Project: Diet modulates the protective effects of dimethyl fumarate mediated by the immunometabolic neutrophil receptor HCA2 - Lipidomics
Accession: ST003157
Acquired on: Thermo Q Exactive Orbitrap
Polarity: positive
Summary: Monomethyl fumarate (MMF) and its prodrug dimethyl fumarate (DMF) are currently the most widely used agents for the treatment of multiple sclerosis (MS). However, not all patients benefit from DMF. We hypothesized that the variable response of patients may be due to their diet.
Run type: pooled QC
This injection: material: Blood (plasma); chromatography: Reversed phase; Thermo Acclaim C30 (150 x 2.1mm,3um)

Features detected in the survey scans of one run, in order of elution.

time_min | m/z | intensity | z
15.40 | 666.568 | 2.0e6 | 1
15.40 | 617.588 | 2.0e6 | 1
15.40 | 806.611 | 1.7e6 | 1
15.40 | 780.590 | 1.3e6 | 1
15.40 | 569.455 | 1.1e6 | 1
15.40 | 545.457 | 7.1e5 | 1
15.40 | 473.399 | 6.4e5 | 1
15.40 | 802.572 | 6.2e5 | 1
15.40 | 874.633 | 5.8e5 | 1
15.40 | 602.588 | 4.7e5 | 1
15.40 | 694.598 | 4.2e5 | 1
15.40 | 622.614 | 3.6e5 | 1
15.40 | 1010.612 | 3.2e5 | 1
15.40 | 870.559 | 3.1e5 | 1
15.40 | 938.548 | 2.3e5 | -
15.45 | 766.657 | 1.3e7 | 1
15.45 | 784.668 | 1.1e7 | 1
15.45 | 866.664 | 6.2e6 | 1
15.45 | 604.603 | 5.5e6 | 1
15.45 | 970.728 | 3.3e6 | 1
15.45 | 1590.310 | 1.2e6 | 1
15.45 | 888.646 | 9.4e5 | 1
15.45 | 586.593 | 8.6e5 | 1
15.45 | 992.710 | 5.0e5 | 1
15.45 | 1622.348 | 4.6e5 | -
15.45 | 620.598 | 3.0e5 | -
15.48 | 868.679 | 3.7e6 | 1
15.48 | 850.669 | 3.0e6 | 1
15.48 | 654.641 | 1.1e6 | 1
15.48 | 695.560 | 8.3e5 | 1
15.48 | 631.528 | 5.6e5 | 1
15.48 | 872.652 | 5.5e5 | 1
15.48 | 890.661 | 5.5e5 | -
15.48 | 669.621 | 4.5e5 | 1
15.48 | 690.604 | 2.9e5 | 1
15.48 | 820.622 | 2.6e5 | 1
15.53 | 906.261 | 5.3e6 | 1
15.53 | 903.656 | 2.4e6 | 1
15.53 | 1039.632 | 6.2e5 | 1
15.53 | 864.686 | 5.3e5 | 1
15.53 | 657.544 | 3.8e5 | 1
15.53 | 813.766 | 3.5e5 | 1
15.53 | 562.520 | 2.6e5 | -
15.53 | 758.643 | 2.4e5 | -
15.53 | 1108.623 | 2.3e5 | 1
15.57 | 647.520 | 1.4e6 | 1
15.57 | 642.566 | 6.6e5 | -
15.57 | 972.648 | 4.8e5 | 1
15.57 | 750.409 | 2.9e5 | 1
15.57 | 1175.606 | 2.3e5 | 1
15.60 | 826.669 | 2.3e6 | 1
15.60 | 900.686 | 5.4e5 | 1
15.60 | 685.438 | 5.0e5 | 1
15.60 | 893.627 | 2.4e5 | -
15.63 | 935.733 | 1.3e6 | 1
15.63 | 711.556 | 3.0e5 | 1
15.63 | 930.778 | 2.6e5 | 1
15.63 | 1080.903 | 2.4e5 | -
15.67 | 1498.940 | 8.2e5 | 1
15.67 | 1520.921 | 5.5e5 | 1
15.67 | 1515.968 | 3.6e5 | 1
15.67 | 618.581 | 3.5e5 | 1
15.67 | 794.609 | 2.6e5 | 1
15.70 | 667.605 | 2.7e5 | -
15.74 | 842.665 | 6.8e6 | 1
15.74 | 827.703 | 6.2e6 | 1
15.74 | 688.624 | 3.0e6 | 1
15.74 | 666.642 | 2.5e6 | 1
15.74 | 849.685 | 1.4e6 | -
15.74 | 808.623 | 1.2e6 | 1
15.74 | 593.600 | 1.2e6 | 1
15.74 | 864.647 | 9.2e5 | 1
15.74 | 811.668 | 6.7e5 | 1
15.74 | 615.582 | 6.1e5 | 1
15.74 | 946.729 | 5.5e5 | 1
15.74 | 917.673 | 4.1e5 | 1
15.74 | 648.630 | 3.6e5 | 1
15.74 | 830.605 | 2.9e5 | 1
15.77 | 789.687 | 2.9e6 | 1
15.77 | 832.666 | 1.7e6 | 1
15.77 | 656.597 | 1.2e6 | 1
15.77 | 972.745 | 1.2e6 | 1
15.77 | 784.624 | 1.0e6 | 1
15.77 | 992.764 | 4.9e5 | 1
15.77 | 792.672 | 4.4e5 | 1
15.77 | 752.621 | 4.1e5 | 1
15.77 | 810.686 | 3.8e5 | -
15.77 | 1014.748 | 3.2e5 | 1
15.77 | 630.620 | 3.1e5 | 1
15.77 | 756.617 | 3.0e5 | 1
15.77 | 932.636 | 3.0e5 | 1
15.81 | 616.605 | 4.7e5 | 1
15.81 | 634.615 | 3.0e5 | 1
15.81 | 796.668 | 2.6e5 | 1
15.84 | 858.639 | 3.4e5 | 1
15.84 | 727.484 | 2.4e5 | 1
15.87 | 619.603 | 4.3e5 | 1
15.90 | 640.625 | 3.2e6 | 1
15.90 | 662.607 | 3.2e6 | 1
15.90 | 622.614 | 5.4e5 | 1
15.90 | 705.502 | 4.6e5 | 1
15.90 | 840.683 | 3.8e5 | 1
15.90 | 669.544 | 3.2e5 | 1
15.94 | 902.700 | 1.3e6 | 1
15.94 | 804.648 | 9.8e5 | 1
15.94 | 746.607 | 9.5e5 | 1
15.94 | 874.668 | 8.9e5 | 1
15.94 | 1463.283 | 6.4e5 | 1
15.94 | 780.672 | 4.6e5 | -
15.94 | 677.547 | 4.0e5 | 1
15.94 | 924.683 | 3.2e5 | 1
15.94 | 768.589 | 2.4e5 | 1
15.98 | 833.710 | 2.7e6 | 1
15.98 | 684.650 | 1.5e6 | 1
15.98 | 846.706 | 1.1e6 | 1
15.98 | 801.607 | 8.8e5 | 1
15.98 | 855.693 | 8.5e5 | 1
15.98 | 839.638 | 7.0e5 | 1
15.98 | 630.580 | 6.6e5 | 1
15.98 | 905.669 | 6.3e5 | 1
15.98 | 782.607 | 4.5e5 | 1
15.98 | 764.591 | 4.3e5 | 1
15.98 | 733.595 | 4.1e5 | -
15.98 | 808.662 | 4.0e5 | -
15.98 | 801.748 | 3.9e5 | 1
15.98 | 796.623 | 3.8e5 | 1
15.98 | 996.740 | 3.7e5 | 1
15.98 | 1669.361 | 3.4e5 | -
15.98 | 1109.633 | 3.0e5 | 1
15.98 | 590.587 | 2.9e5 | 1
15.98 | 823.584 | 2.3e5 | -
16.00 | 891.654 | 6.4e6 | 1
16.00 | 959.642 | 2.0e6 | 1
16.00 | 1027.629 | 1.4e6 | 1
16.00 | 1624.343 | 1.1e6 | 1
16.00 | 908.644 | 8.6e5 | 1
16.00 | 830.663 | 7.9e5 | 1
16.00 | 948.742 | 7.7e5 | 1
16.00 | 1163.605 | 6.1e5 | 1
16.00 | 881.625 | 6.1e5 | 1
16.00 | 964.737 | 5.9e5 | 1
16.00 | 824.168 | 5.1e5 | -
16.00 | 1442.400 | 4.6e5 | 1
16.00 | 1602.359 | 4.1e5 | 1
16.00 | 1041.645 | 3.7e5 | 1
16.00 | 976.630 | 3.4e5 | 1
16.00 | 1044.619 | 3.2e5 | 1
16.00 | 858.162 | 2.6e5 | -
16.05 | 1095.617 | 9.0e5 | 1
16.05 | 827.670 | 4.4e5 | -
16.05 | 973.657 | 3.9e5 | 1
16.05 | 517.461 | 3.4e5 | -
16.05 | 949.612 | 3.1e5 | 1
16.05 | 1231.594 | 3.1e5 | 1
16.05 | 905.718 | 2.6e5 | -
16.05 | 1177.621 | 2.5e5 | -
16.05 | 1085.587 | 2.4e5 | 1
16.05 | 1017.599 | 2.3e5 | 1
16.09 | 860.651 | 2.5e5 | 1
16.11 | 829.266 | 5.8e5 | 1
16.17 | 669.617 | 5.6e5 | 1
16.20 | 810.636 | 3.0e6 | 1
16.20 | 876.682 | 1.5e6 | 1
16.20 | 915.705 | 1.4e6 | 1
16.20 | 832.619 | 7.2e5 | 1
16.20 | 889.690 | 6.2e5 | 1
16.20 | 854.600 | 4.2e5 | 1
16.24 | 780.670 | 8.5e6 | 1
16.24 | 798.681 | 6.6e6 | 1
16.24 | 618.617 | 3.5e6 | 1
16.24 | 671.557 | 2.3e6 | 1
16.24 | 619.525 | 1.3e6 | 1
16.24 | 737.569 | 9.4e5 | 1
16.24 | 600.606 | 5.7e5 | -
16.24 | 429.372 | 5.0e5 | -
16.24 | 875.712 | 4.5e5 | -
16.24 | 888.646 | 4.3e5 | -
16.24 | 909.714 | 3.9e5 | -
16.24 | 910.752 | 3.4e5 | 1
16.27 | 758.604 | 2.4e6 | 1
16.27 | 1459.208 | 2.3e6 | 1
16.27 | 1258.074 | 2.3e6 | 1
16.27 | 1310.102 | 2.1e6 | 1
16.27 | 830.705 | 2.0e6 | 1
16.27 | 668.652 | 2.0e6 | 1
16.27 | 829.683 | 1.7e6 | -
16.27 | 631.564 | 1.7e6 | 1
16.27 | 834.636 | 1.6e6 | 1
16.27 | 850.664 | 1.4e6 | 1
16.27 | 784.620 | 1.2e6 | 1
16.27 | 666.601 | 9.8e5 | 1
16.27 | 732.614 | 9.3e5 | 1
16.27 | 998.755 | 5.5e5 | 1
16.27 | 616.601 | 5.3e5 | -
16.27 | 650.645 | 5.0e5 | -
16.27 | 780.586 | 4.4e5 | 1
16.27 | 806.601 | 3.4e5 | -
16.27 | 636.629 | 2.7e5 | -
16.27 | 802.568 | 2.5e5 | -
16.27 | 634.612 | 2.3e5 | -
